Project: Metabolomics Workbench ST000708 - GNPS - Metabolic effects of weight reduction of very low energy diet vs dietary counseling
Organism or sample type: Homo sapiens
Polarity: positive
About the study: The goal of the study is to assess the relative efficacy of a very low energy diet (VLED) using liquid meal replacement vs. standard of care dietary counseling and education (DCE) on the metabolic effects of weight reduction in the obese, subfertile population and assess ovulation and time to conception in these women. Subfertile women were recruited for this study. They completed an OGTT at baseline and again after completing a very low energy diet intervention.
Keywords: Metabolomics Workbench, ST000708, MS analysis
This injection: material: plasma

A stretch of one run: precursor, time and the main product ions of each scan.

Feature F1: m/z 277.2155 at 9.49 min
# ProductMz	int (%)
71.9520	8
79.0561	5
98.9759	79
105.0677	6
135.1133	6
156.9324	21
157.0163	100
159.0298	11
176.1150	5
179.1086	7
194.1297	4
199.0259	16
217.0457	19
217.0656	17
217.0817	6
219.1576	4
221.1164	10
234.1897	21
235.1698	34
235.1929	14
260.0649	8
277.2134	92

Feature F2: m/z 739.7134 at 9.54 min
# ProductMz	int (%)
439.3798	60
440.3821	86
465.3940	58
466.3984	100
467.4114	16
468.4122	31
493.4229	32
494.4287	66
495.4421	7
496.4437	14
521.4565	13
522.4605	35
523.4725	4
524.4758	12
549.4886	23
550.4913	81
552.5068	10
577.5197	14
578.5222	67
722.6362	6

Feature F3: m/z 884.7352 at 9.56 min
# ProductMz	int (%)
573.4872	29
575.5062	63
601.5249	4
611.4670	3
625.5220	3
867.7081	19
884.7415	100

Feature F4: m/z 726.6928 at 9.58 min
# ProductMz	int (%)
425.3678	3
439.3754	19
453.3919	100
467.4098	98
481.4239	66
495.4336	13
509.4548	46
523.4703	8
537.4871	96
565.5193	4

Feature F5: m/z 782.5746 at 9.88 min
# ProductMz	int (%)
184.0722	14
481.4261	2
482.4157	3
483.4352	4
507.4455	1
508.4388	3
508.4663	2
509.4466	3
510.4609	3
522.4555	2
523.4773	2
536.4716	3
537.4755	5
551.4910	1
564.4983	2
565.5152	4
599.5061	2
723.4750	2
747.6238	1
771.6396	2
771.6657	1
782.5637	100

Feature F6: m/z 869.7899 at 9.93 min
# ProductMz	int (%)
285.2362	11
547.4700	62
548.4760	100
549.4860	47
550.4894	80
569.4568	10
570.4596	16
571.4699	18
572.4747	37
573.4865	10
574.4901	20
575.5053	13
576.5073	23
595.4698	10
596.4710	36
598.4908	19
600.5078	10
601.5155	11
602.5204	25
623.5005	15
624.5068	39
852.7152	94

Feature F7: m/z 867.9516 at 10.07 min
# ProductMz	int (%)
88.1128	84
89.1184	67
550.4711	28
562.7786	14
563.7852	35
563.8036	14
564.8052	84
578.4980	11
578.5255	100
578.5410	14
579.5195	77
579.5493	32
580.4896	21
580.5054	11
580.5323	84
585.4737	14
594.5452	29
599.5079	29
850.7334	26

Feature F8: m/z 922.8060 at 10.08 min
# ProductMz	int (%)
311.2394	7
313.2630	7
574.4900	7
575.5023	51
576.5077	100
577.5111	86
599.5042	18
600.5067	9
601.5173	39
602.5244	5
622.4930	6
623.5038	23
624.5079	19
625.5167	56
627.5355	9
647.5021	5
648.5095	22
649.5091	43
651.5335	7
887.7526	7
905.7555	76
919.8353	6

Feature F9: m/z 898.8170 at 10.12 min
# ProductMz	int (%)
550.4896	6
551.4924	5
574.4920	4
575.4987	17
576.5065	30
577.5103	31
597.4871	7
598.4916	26
599.5004	71
600.5062	38
601.5165	100
602.5234	31
603.5268	39
605.5416	4
624.5035	16
625.5104	24
626.5211	4
627.5253	6
653.5425	5
863.7410	10
881.7525	96
895.9088	6

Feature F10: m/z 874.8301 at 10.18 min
# ProductMz	int (%)
263.2371	3
264.2403	3
573.4880	12
574.4919	34
575.4995	66
576.5078	94
577.5101	100
578.5222	8
579.5266	9
599.5049	17
600.5078	56
601.5120	75
602.5229	31
603.5269	39
839.7420	8
857.7507	72
871.9777	6

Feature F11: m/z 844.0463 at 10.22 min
# ProductMz	int (%)
509.4532	38
509.4697	17
523.4635	25
535.4769	39
535.4954	26
537.5067	34
549.4951	100
563.4919	88
563.5273	9
605.5519	27

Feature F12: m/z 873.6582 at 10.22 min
# ProductMz	int (%)
245.2267	3
261.2218	5
262.2252	3
263.2369	9
264.2404	4
313.2742	5
337.2745	4
573.4882	29
574.4914	46
575.5020	76
576.5058	100
577.5179	19
578.5209	31
599.5029	61
600.5063	89
601.5200	18
602.5211	34
838.7380	15
856.7464	100
870.9863	8

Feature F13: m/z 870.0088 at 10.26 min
# ProductMz	int (%)
88.1118	61
261.2257	37
552.5094	36
591.5271	74
599.5059	56
851.7769	44
855.7393	100
855.7752	67

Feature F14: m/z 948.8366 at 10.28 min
# ProductMz	int (%)
311.2372	3
313.2545	6
337.2756	4
339.2888	8
575.5031	18
599.5066	4
601.5203	100
603.5355	64
625.5214	12
627.5343	30
629.5559	4
647.5054	3
649.5206	49
651.5359	31
653.5527	3
675.5363	14
913.7725	5
931.7756	50
945.7772	4

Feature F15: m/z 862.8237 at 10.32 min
# ProductMz	int (%)
561.4865	17
562.4905	57
563.4984	100
564.5070	73
565.5106	89
566.5242	7
567.5266	7
574.4911	9
575.4993	22
576.5040	32
577.5105	40
587.5057	10
588.5057	38
589.5108	53
590.5211	8
591.5264	12
601.5186	11
602.5229	52
603.5270	79
604.5394	11
605.5411	14
845.7490	36

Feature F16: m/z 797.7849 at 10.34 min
# ProductMz	int (%)
495.4417	9
496.4445	17
523.4727	50
524.4761	100
551.5029	23
552.5076	54
579.5385	4
580.5363	14

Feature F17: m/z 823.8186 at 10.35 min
# ProductMz	int (%)
521.4559	6
522.4604	11
523.4719	63
524.4747	88
549.4872	67
550.4905	100
551.5019	14
552.5066	26
577.5193	45
578.5218	82
580.5372	3
606.5530	6
806.7308	6
821.1265	4

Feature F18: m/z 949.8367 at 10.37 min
# ProductMz	int (%)
203.1791	8
269.2272	8
287.2363	8
341.3044	13
342.3057	8
601.5124	6
602.5362	10
603.5340	48
604.5360	98
624.5051	5
626.5153	8
627.5350	45
628.5342	100
647.4900	8
648.4864	6
648.5123	23
650.5184	11
651.5427	5
652.5338	11
652.5594	6
932.7779	42
946.7668	9

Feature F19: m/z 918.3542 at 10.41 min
# ProductMz	int (%)
612.8859	21
613.8912	100
614.8976	21
918.3520	94

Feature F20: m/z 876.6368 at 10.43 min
# ProductMz	int (%)
263.2366	4
264.2394	4
265.2498	3
575.5034	32
576.5071	82
577.5120	100
578.5217	78
579.5250	79
601.5201	30
602.5222	87
603.5264	100
604.5379	8
605.5408	10
841.7564	6
859.7666	36
873.9929	7

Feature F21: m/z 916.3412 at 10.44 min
# ProductMz	int (%)
610.8729	7
611.8807	59
612.8866	55
613.8923	24
614.8922	3
916.3406	100

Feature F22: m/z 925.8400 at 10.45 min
# ProductMz	int (%)
203.1785	6
269.2267	5
287.2374	8
313.2587	8
341.3059	6
577.5197	63
578.5231	100
603.5344	50
604.5396	84
605.5538	7
606.5518	15
623.4999	14
624.5068	29
625.5165	17
626.5242	35
627.5352	11
628.5392	25
651.5349	12
652.5395	30
890.7689	6
908.7787	65
922.8462	7

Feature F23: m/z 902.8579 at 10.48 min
# ProductMz	int (%)
576.5001	5
577.5157	11
578.5221	16
579.5256	15
599.5010	7
600.5065	23
601.5136	45
602.5219	63
603.5278	100
604.5377	52
605.5407	63
606.5532	7
607.5563	8
627.5315	4
628.5368	16
629.5414	24
867.7678	9
885.7823	55
899.9208	5

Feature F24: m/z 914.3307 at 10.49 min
# ProductMz	int (%)
591.5364	2
592.5349	5
593.5397	3
601.5179	2
608.8577	1
609.8677	23
610.8743	28
611.8813	21
612.8868	12
613.8878	5
614.5297	1
615.5308	3
617.5490	2
626.5212	1
627.5343	2
895.8929	1
897.7911	1
914.3303	100

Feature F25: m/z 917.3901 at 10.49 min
# ProductMz	int (%)
611.8808	7
612.8868	100
613.8912	58
614.8942	6

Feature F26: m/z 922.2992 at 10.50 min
# ProductMz	int (%)
88.1132	4
89.1128	1
577.5346	2
578.5072	1
612.8690	1
613.9031	2
615.8969	1
615.9197	1
616.8814	1
616.9003	1
617.9300	1
623.5272	1
633.8503	2
789.9930	1
878.5478	1
878.6147	1
905.7814	1
919.3422	2
922.3028	100

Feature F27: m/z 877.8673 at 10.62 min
# ProductMz	int (%)
265.2518	5
575.5022	21
576.5051	34
577.5159	73
578.5197	100
579.5320	20
580.5341	30
603.5318	59
604.5358	88
605.5524	3
606.5478	7
860.7769	17
875.0043	6

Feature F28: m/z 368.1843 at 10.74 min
# ProductMz	int (%)
88.1073	7
88.1139	14
93.0699	7
101.0626	23
119.0879	17
131.0880	17
135.1198	35
146.1029	28
161.1424	87
199.1530	11
217.1938	11
221.0065	34
247.2386	54
255.2213	24
333.2714	14
351.2411	100

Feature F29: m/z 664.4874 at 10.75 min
# ProductMz	int (%)
57.0704	3
121.1074	5
369.3499	100
377.2619	4
552.3312	10
577.4288	5
629.5042	29
646.5720	24
647.5683	8

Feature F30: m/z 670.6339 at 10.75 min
# ProductMz	int (%)
147.1206	4
162.1346	4
217.1906	3
260.2353	3
369.3544	12
370.3539	52
371.3590	100
372.3615	62
373.3650	26
670.6299	68

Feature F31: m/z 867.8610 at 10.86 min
# ProductMz	int (%)
565.5195	4
566.5228	7
579.5342	68
580.5378	100
594.5536	6

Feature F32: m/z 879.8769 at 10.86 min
# ProductMz	int (%)
577.5206	46
578.5245	92
579.5362	52
580.5405	99
605.5528	45
606.5554	100
862.7981	4

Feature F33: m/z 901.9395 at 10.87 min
# ProductMz	int (%)
549.5363	10
591.5377	7
601.4932	7
601.5268	56
602.5230	100
602.5470	29
603.5446	24
603.5754	7
604.5306	93
604.5497	25
604.5745	11
605.5605	26
627.5433	17
628.5416	49
884.7669	62
884.7905	75
884.9098	4
898.9487	9

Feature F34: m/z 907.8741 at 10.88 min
# ProductMz	int (%)
577.5195	37
578.5239	66
603.5353	5
604.5396	23
605.5443	56
606.5494	71
607.5616	80
608.5664	100
609.5708	11
610.5754	9
633.5793	26
634.5842	60
890.8229	5
904.9388	3

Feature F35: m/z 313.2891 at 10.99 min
# ProductMz	int (%)
65.0514	3
91.0554	81
105.0249	6
145.1023	3
147.1203	5
149.0223	100
149.0466	3
149.1297	5
163.1602	7
177.1654	3
201.1615	7
203.1795	5
205.0865	35
205.1092	4
254.1600	4
257.2340	4
269.0298	9
271.1305	4
296.1795	8
296.2128	4
313.2907	95

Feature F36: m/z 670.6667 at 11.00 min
# ProductMz	int (%)
147.1174	3
369.3508	39
370.3557	100
371.3583	67

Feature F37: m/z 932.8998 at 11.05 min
# ProductMz	int (%)
575.5031	3
577.5190	19
603.5343	37
605.5499	42
631.5662	51
633.5814	100
635.5997	6
659.5972	27
915.8397	5

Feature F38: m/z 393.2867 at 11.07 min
# ProductMz	int (%)
57.0717	4
57.0781	3
58.0784	8
71.0859	8
72.0940	5
113.1355	4
114.1358	4
115.1397	3
149.0238	93
150.0250	100
151.0297	63
167.0345	10
168.0343	14
169.0327	6
169.0427	5
263.1679	4
280.1601	9
281.1681	13
310.1822	9
315.9422	3
352.1965	4
358.0721	4

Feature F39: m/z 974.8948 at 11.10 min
# ProductMz	int (%)
313.2748	1
339.2757	1
576.4971	2
577.5226	2
602.5297	4
603.5392	3
604.5099	1
605.5335	6
661.5997	1
671.5936	1
673.5950	2
673.6216	2
674.5827	1
674.6203	4
675.6266	15
675.6764	1
677.6340	5
701.6529	3
957.8804	5
971.7192	1
971.7830	2
974.9010	100

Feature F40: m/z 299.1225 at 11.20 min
# ProductMz	int (%)
67.0555	3
96.9504	23
130.9382	89
153.0082	12
156.0677	4
156.1016	6
180.9746	3
187.0021	100
187.0227	6
198.1081	4
198.1602	6
217.0799	4
239.0372	4
239.1403	7
243.0606	53
245.2285	4
281.2381	4
282.1489	3
282.1667	5

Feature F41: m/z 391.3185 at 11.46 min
# ProductMz	int (%)
149.0230	100
167.0336	12
279.1585	7

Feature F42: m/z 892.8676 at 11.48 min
# ProductMz	int (%)
264.2693	2
575.3742	4
577.5160	7
591.5545	3
591.5771	9
593.5833	68
593.6261	5
605.5305	3
605.5603	3
612.5941	3
619.5994	71
621.6293	5
647.6213	6
647.6442	5
827.6468	8
827.6824	3
857.7042	13
857.7599	3
875.8281	6
875.8549	6
892.8580	100

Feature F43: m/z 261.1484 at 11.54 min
# ProductMz	int (%)
54.9884	5
98.9755	100
99.9797	25
118.9732	5
140.0009	25
141.0099	11
141.0397	10
158.9967	15
159.0319	24
159.0495	9
159.9975	18
160.0383	29
177.0806	10
200.0593	8
201.0243	4
201.0616	16
219.0886	6
220.0858	4
226.1822	7
242.9739	12
244.1087	5
244.1560	4

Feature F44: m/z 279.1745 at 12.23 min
# ProductMz	int (%)
98.9758	87
121.0285	4
149.0227	100
158.9962	39
159.0323	52
173.0506	4
201.0457	37
205.0869	7
219.0537	16
219.0900	13

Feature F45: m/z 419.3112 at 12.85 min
# ProductMz	int (%)
71.0870	12
85.1024	9
127.1494	10
149.0228	89
167.0344	5
275.1617	18
293.1739	11
336.1671	3
340.9431	4
358.9534	5
384.3244	7
402.3343	5
419.3173	100

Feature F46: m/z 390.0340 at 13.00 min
# ProductMz	int (%)
107.9653	5
201.1493	4
263.0191	12
264.0158	12
266.9947	45
284.9012	17
304.9701	13
312.9372	18
329.9614	23
346.0182	12
355.0727	100
355.2784	57
355.2967	12
373.1054	37
373.3168	15

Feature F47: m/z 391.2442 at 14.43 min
# ProductMz	int (%)
149.0233	100
167.0334	12
279.1587	8

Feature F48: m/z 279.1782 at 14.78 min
# ProductMz	int (%)
98.9758	100
121.0285	4
149.0228	98
158.9959	40
159.0325	64
173.0512	3
201.0459	35
205.0853	8
219.0539	17
219.0908	16

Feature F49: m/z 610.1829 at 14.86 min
# ProductMz	int (%)
147.0619	2
221.0839	8
266.9962	8
268.9688	2
281.0485	11
326.9680	4
355.0713	46
371.0977	2
400.9837	2
401.0009	2
415.0401	4
489.0673	3
503.1023	2
531.8987	2
577.1284	3
610.1860	100

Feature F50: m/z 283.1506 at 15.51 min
# ProductMz	int (%)
96.9513	8
102.9688	27
114.9616	100
139.0128	4
162.9889	14
163.0265	17
171.0224	30
181.0573	6
182.0765	5
222.9621	3
223.0441	6
223.1074	5
224.1014	8
227.0848	25
265.1775	8
265.2002	4
283.1516	61

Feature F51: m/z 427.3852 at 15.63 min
# ProductMz	int (%)
71.0889	4
101.0614	5
102.1318	6
104.9901	4
121.1022	9
139.1107	16
185.1168	95
262.9803	12
297.2483	5
315.2541	11
344.9837	9
345.2384	7
410.2697	9
410.2929	5
410.3906	13
427.3799	100

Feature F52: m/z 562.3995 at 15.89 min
# ProductMz	int (%)
88.1135	33
562.4020	100

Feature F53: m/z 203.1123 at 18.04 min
# ProductMz	int (%)
60.0465	3
82.9983	100
101.0083	68
101.9514	13
102.0913	15
111.0034	3
123.0758	3
124.9871	4
125.0245	12
143.0198	11
143.0551	74
161.0320	8
161.0664	3
161.0907	10
173.1044	3
185.0428	5
185.0846	4
185.1529	3
186.1112	3
203.1105	23

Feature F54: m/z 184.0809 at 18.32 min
# ProductMz	int (%)
59.0676	3
82.9987	100
84.0829	3
101.0094	46
101.1090	8
101.9490	10
111.0022	9
124.0245	54
125.0788	9
142.0340	4
142.1028	10
143.0546	47
184.0809	25

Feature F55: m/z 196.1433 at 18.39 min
# ProductMz	int (%)
54.9382	6
55.9457	3
69.9623	13
71.9418	15
89.0606	3
95.0278	4
99.0462	4
105.0362	4
112.0507	45
113.9502	100
131.9610	4
137.0662	5
140.9288	3
152.0730	5
154.0586	12
154.0769	3
154.0974	31
154.9765	89
179.0781	4
179.0949	10
179.1222	9
196.1433	89

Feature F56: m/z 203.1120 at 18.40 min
# ProductMz	int (%)
60.0457	4
82.9982	100
83.9988	4
98.9754	4
101.0097	73
101.9471	3
102.0938	14
111.0036	7
119.0177	4
125.0269	4
131.0813	4
142.9703	4
143.0185	13
143.0324	9
143.0540	76
143.0804	5
161.0658	3
170.1127	8
185.0926	3
185.1262	4
186.1189	5
203.1139	29

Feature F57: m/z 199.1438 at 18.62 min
# ProductMz	int (%)
54.9884	5
57.9369	17
85.9429	5
97.9902	7
98.9613	32
98.9752	61
99.0113	7
113.9838	11
115.0524	10
116.9477	17
123.0993	5
126.9682	9
129.1009	7
138.9640	18
138.9985	5
140.0011	17
140.0365	6
157.0975	32
157.9745	91
158.0125	26
180.9744	9
199.1441	100

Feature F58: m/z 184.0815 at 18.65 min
# ProductMz	int (%)
55.0582	7
82.9983	100
83.0237	4
100.0555	4
101.0086	67
101.1122	6
101.1250	6
101.9477	17
111.0036	3
124.0235	75
128.0649	13
129.0676	9
142.0874	16
143.0209	7
143.0556	89
143.0758	5
184.0801	27

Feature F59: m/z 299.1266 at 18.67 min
# ProductMz	int (%)
57.0764	6
67.0543	4
96.9505	13
112.9230	5
130.9386	90
152.9106	3
153.0128	7
180.9768	11
186.9995	100
197.0934	3
198.1163	5
216.9501	18
236.9398	6
238.9210	4
238.9504	9
239.0104	11
240.9614	3
240.9860	4
243.0632	46
281.1497	4
299.1266	63

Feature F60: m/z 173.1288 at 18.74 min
# ProductMz	int (%)
56.9659	5
69.9619	5
69.9710	9
71.9437	8
89.0359	41
95.9218	5
112.9232	99
113.0619	12
113.9503	35
113.9640	8
114.9164	7
130.9270	5
131.0835	87
131.9262	4
137.0939	7
154.9276	21
154.9380	4
154.9783	18
155.0727	27
155.1158	6
156.0621	8
173.1288	100

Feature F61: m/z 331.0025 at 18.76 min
# ProductMz	int (%)
80.9763	8
91.0571	27
92.0583	15
98.9837	86
134.9047	4
149.0242	27
150.0284	18
174.9875	15
176.9892	27
187.9154	4
205.0850	6
206.0850	17
252.9973	45
254.9727	6
254.9926	13
270.8654	16
270.9966	4
312.9522	3
314.1461	31
314.1711	14
330.9982	100

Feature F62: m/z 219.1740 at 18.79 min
# ProductMz	int (%)
54.9884	6
98.9758	100
158.9965	11
159.0324	32
203.1423	4
219.1737	18
